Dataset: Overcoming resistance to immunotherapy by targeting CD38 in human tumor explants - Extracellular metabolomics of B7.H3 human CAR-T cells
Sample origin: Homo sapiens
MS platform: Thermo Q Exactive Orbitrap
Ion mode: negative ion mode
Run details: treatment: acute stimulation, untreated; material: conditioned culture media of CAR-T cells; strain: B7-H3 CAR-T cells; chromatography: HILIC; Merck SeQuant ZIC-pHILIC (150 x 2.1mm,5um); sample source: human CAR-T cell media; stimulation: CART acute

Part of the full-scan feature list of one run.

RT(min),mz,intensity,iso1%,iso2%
5.34,200.056,3.0e6,-,-
5.36,137.104,3.9e6,-,-
5.38,259.045,3.0e6,13,-
5.40,359.061,3.6e6,17,4
5.41,147.030,2.5e7,5,-
5.41,129.019,3.1e6,-,-
5.45,89.024,2.0e8,-,-
5.45,189.057,3.9e7,6,1
5.45,188.061,1.0e7,-,-
5.45,303.052,9.5e6,12,-
5.47,245.047,2.0e7,9,1
5.47,244.050,5.3e6,11,33
5.47,251.003,3.5e6,-,-
5.49,131.090,4.2e7,3,1
5.49,130.092,4.6e6,-,-
5.51,137.104,1.5e7,-,-
5.53,130.087,6.4e8,0,-
5.55,137.104,1.4e7,-,-
5.63,89.024,2.6e8,0,1
5.70,94.980,1.7e7,-,-
5.72,89.024,2.8e8,-,-
5.80,89.024,2.8e8,4,-
5.80,115.020,3.4e6,-,-
5.95,305.051,1.4e7,-,-
5.95,247.062,3.7e6,11,-
5.95,130.082,3.3e6,-,-
5.95,187.048,3.2e6,-,-
5.95,245.030,3.1e6,-,-
6.01,131.090,3.2e7,7,-
6.01,288.985,3.8e6,-,-
6.01,130.082,3.5e6,-,-
6.01,175.024,3.3e6,10,-
6.03,221.012,1.5e7,-,-
6.03,137.104,1.2e7,-,-
6.03,270.975,7.5e6,-,-
6.03,263.094,6.2e6,12,-
6.03,165.076,3.3e6,9,-
6.03,298.989,3.0e6,-,-
6.05,187.048,3.2e6,-,-
6.10,89.024,3.0e8,0,-
6.10,115.020,4.7e6,-,-
6.24,189.045,3.9e6,10,-
6.26,204.085,5.3e6,-,-
6.31,187.041,3.4e8,7,-
6.31,186.045,8.5e7,3,27
6.31,203.082,4.2e7,-,-
6.31,115.020,4.5e6,-,-
6.35,89.024,2.9e8,3,1
6.35,148.043,3.3e7,6,6
6.35,320.062,2.9e6,14,-
6.37,154.057,3.0e6,-,-
6.43,115.020,3.9e6,4,-
6.45,219.068,1.7e7,8,1
6.45,129.038,7.8e6,-,-
6.45,218.071,4.5e6,8,32
6.47,89.024,2.8e8,-,-
6.49,279.059,3.3e6,-,-
6.54,242.078,4.1e6,10,-
6.60,89.024,2.1e8,-,-
6.79,90.027,2.7e6,-,-
6.81,89.024,7.5e7,0,-
6.85,243.062,3.8e6,10,-
7.01,146.966,5.8e6,-,-
7.01,257.986,2.9e6,7,2
7.09,213.012,4.9e6,4,-
7.10,237.091,3.6e6,9,-
7.10,278.124,2.8e6,18,-
7.12,257.077,2.1e7,14,-
7.12,279.059,1.4e7,12,-
7.14,128.035,1.7e9,6,1
7.14,173.009,1.7e8,7,1
7.14,111.008,1.7e7,6,-
7.14,239.059,1.3e7,8,-
7.14,129.019,8.5e6,6,-
7.14,129.032,5.8e6,10,-
7.14,144.030,2.8e6,-,-
7.16,189.040,2.9e7,8,2
7.16,147.030,1.7e7,7,-
7.16,101.024,8.1e6,3,-
7.16,119.035,5.8e6,-,-
7.16,87.008,4.3e6,-,-
7.16,187.024,3.0e6,-,-
7.16,228.098,2.8e6,-,-
7.16,146.045,2.8e6,-,-
7.18,124.991,2.0e7,2,5
7.18,150.017,5.6e6,-,-
7.20,75.008,5.7e6,-,-
7.20,124.988,4.3e6,-,-
7.22,199.024,3.7e6,10,-
7.22,159.010,3.0e6,-,-
7.24,116.071,2.2e8,6,-
7.24,122.085,8.6e6,-,-
7.26,175.024,3.0e6,9,-
7.28,89.024,3.9e7,-,-
7.28,130.087,1.2e7,-,-
7.28,276.108,4.3e6,12,-
7.32,151.026,5.6e7,5,1
7.32,115.059,4.5e6,11,-
7.37,233.030,1.5e7,8,2
7.37,126.905,4.7e6,-,-
7.39,114.056,1.3e8,6,-
7.39,120.070,5.7e6,-,-
7.41,191.019,1.7e7,7,2
7.41,129.019,1.1e7,5,1
7.43,94.980,1.4e7,-,-
7.43,294.993,5.5e6,7,3
7.43,228.051,3.0e6,12,-
7.47,372.970,3.7e6,15,5
7.51,180.066,7.8e7,-,-
7.53,275.040,2.9e6,-,-
7.53,245.077,2.9e6,12,-
7.55,305.051,6.9e6,14,3
7.55,151.061,5.7e6,6,-
7.55,215.019,2.7e6,9,-
7.56,421.115,2.6e6,19,5
7.58,171.030,5.4e6,7,-
7.60,180.066,1.5e8,10,-
7.60,261.061,3.2e7,11,2
7.60,190.093,1.0e7,-,-
7.60,573.115,8.6e6,26,-
7.60,383.122,6.8e6,19,3
7.60,342.119,4.7e6,17,-
7.60,202.048,4.2e6,11,-
7.60,365.035,2.9e6,14,-
7.64,265.073,5.0e6,9,-
7.64,217.035,2.9e6,-,-
7.66,286.053,3.9e6,28,-
7.66,208.993,2.7e6,-,-
7.68,105.019,1.5e7,3,-
7.68,375.074,3.3e6,14,-
7.70,219.031,6.4e6,7,-
7.72,214.035,3.7e6,10,-
7.78,94.980,1.6e7,-,-
7.80,130.014,4.0e6,-,-
7.87,361.007,3.0e6,15,6
7.89,292.072,1.1e7,-,-
7.89,449.110,3.4e6,14,-
7.91,293.068,4.1e7,10,2
7.91,71.014,2.8e6,-,-
7.93,469.100,9.8e6,14,4
7.97,89.024,3.3e7,-,-
7.97,116.071,5.8e6,-,-
7.99,190.035,1.4e7,7,2
7.99,215.032,3.2e6,7,29
8.01,367.105,2.3e8,13,3
8.01,366.109,5.8e7,-,-
8.01,130.014,9.3e6,5,-
8.01,283.029,9.3e6,5,4
8.01,555.154,7.0e6,23,5
8.01,101.024,6.5e6,4,-
8.01,370.099,6.4e6,15,3
8.01,379.068,5.2e6,13,-
8.01,554.158,3.2e6,-,-
8.03,179.056,8.3e6,6,-
8.03,71.014,4.4e6,-,-
8.03,173.093,4.0e6,6,-
8.04,94.980,1.9e7,-,-
8.04,113.024,9.0e6,6,6
8.04,143.035,3.2e6,9,-
8.06,128.035,8.7e6,-,-
8.06,101.024,6.6e6,4,-
8.06,161.045,6.3e6,7,-
8.08,127.003,7.0e7,5,1
8.08,170.993,5.3e7,6,1
8.08,322.082,6.6e6,-,-
8.10,323.079,2.8e7,11,3
8.12,493.100,4.7e6,-,-
8.14,173.009,1.3e7,6,1
8.20,351.074,3.3e7,12,3
8.20,350.077,8.2e6,-,-
8.20,164.038,2.9e6,-,-
8.24,309.021,8.3e6,9,9
8.24,103.003,7.3e6,-,-
8.24,331.047,2.8e6,14,-
8.29,290.087,2.2e7,12,2
8.29,164.038,6.7e6,-,-
8.35,325.094,1.9e7,11,2
8.35,324.098,4.6e6,-,-
8.35,157.036,3.9e6,-,-
8.37,352.093,8.1e6,-,-
8.37,371.136,4.0e6,15,4
8.39,181.071,6.5e7,6,1
8.39,353.089,3.3e7,12,2
8.39,227.114,3.9e6,11,-
8.41,201.051,5.8e6,8,34
8.41,114.056,5.5e6,-,-
8.41,260.997,4.6e6,7,96
8.41,116.071,2.9e6,-,-
8.43,355.105,7.4e6,12,4
8.43,80.917,4.4e6,-,-
8.43,285.045,3.9e6,6,-
8.43,78.919,3.6e6,-,-
8.43,133.014,3.3e6,-,-
8.45,167.021,6.9e6,6,-
8.47,217.048,9.2e6,8,34
8.49,197.807,3.0e6,-,-
8.51,339.073,1.2e7,13,3
8.51,96.969,1.0e7,-,-
8.53,165.040,2.0e8,5,1
8.53,239.003,3.4e6,-,-
